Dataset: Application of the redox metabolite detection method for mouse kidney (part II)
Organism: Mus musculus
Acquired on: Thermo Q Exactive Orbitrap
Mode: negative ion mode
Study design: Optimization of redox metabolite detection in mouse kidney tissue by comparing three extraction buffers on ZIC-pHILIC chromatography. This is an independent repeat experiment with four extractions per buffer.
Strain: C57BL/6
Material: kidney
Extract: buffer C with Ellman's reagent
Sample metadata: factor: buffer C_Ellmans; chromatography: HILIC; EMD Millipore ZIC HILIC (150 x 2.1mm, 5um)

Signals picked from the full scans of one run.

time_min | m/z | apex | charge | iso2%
8.47 | 290.088 | 8.5e4 | - | -
8.47 | 156.943 | 8.3e4 | - | -
8.49 | 376.137 | 2.1e5 | 1 | -
8.50 | 371.020 | 2.2e5 | - | -
8.50 | 194.991 | 1.8e5 | - | -
8.50 | 198.088 | 1.6e5 | - | -
8.50 | 303.465 | 1.2e5 | - | -
8.50 | 123.009 | 8.2e4 | - | -
8.50 | 135.045 | 7.9e4 | - | -
8.52 | 254.015 | 1.1e6 | 1 | -
8.52 | 83.014 | 3.0e5 | - | -
8.52 | 369.121 | 1.0e5 | - | -
8.55 | 169.014 | 1.0e6 | - | -
8.55 | 347.026 | 9.8e5 | 1 | -
8.55 | 166.999 | 3.4e5 | - | -
8.55 | 314.001 | 1.1e5 | - | -
8.55 | 419.179 | 1.0e5 | 1 | -
8.55 | 335.983 | 9.5e4 | - | -
8.55 | 402.089 | 8.6e4 | - | -
8.57 | 143.108 | 1.1e6 | - | -
8.57 | 142.999 | 1.0e6 | - | -
8.57 | 112.988 | 8.1e5 | - | -
8.57 | 302.958 | 4.6e5 | - | -
8.57 | 332.012 | 4.0e5 | 1 | -
8.57 | 284.125 | 2.7e5 | - | -
8.57 | 152.981 | 1.4e5 | - | -
8.57 | 139.979 | 1.4e5 | - | -
8.57 | 368.158 | 1.3e5 | 1 | -
8.57 | 370.099 | 1.1e5 | - | -
8.57 | 159.066 | 1.0e5 | - | -
8.57 | 74.994 | 9.3e4 | - | -
8.57 | 304.954 | 9.3e4 | - | -
8.57 | 270.011 | 9.0e4 | - | -
8.57 | 94.993 | 8.6e4 | - | -
8.57 | 343.031 | 8.4e4 | - | -
8.57 | 179.977 | 8.3e4 | - | -
8.60 | 168.012 | 2.8e5 | - | -
8.60 | 176.056 | 1.6e5 | - | -
8.60 | 291.993 | 9.1e4 | - | -
8.60 | 350.022 | 8.6e4 | - | -
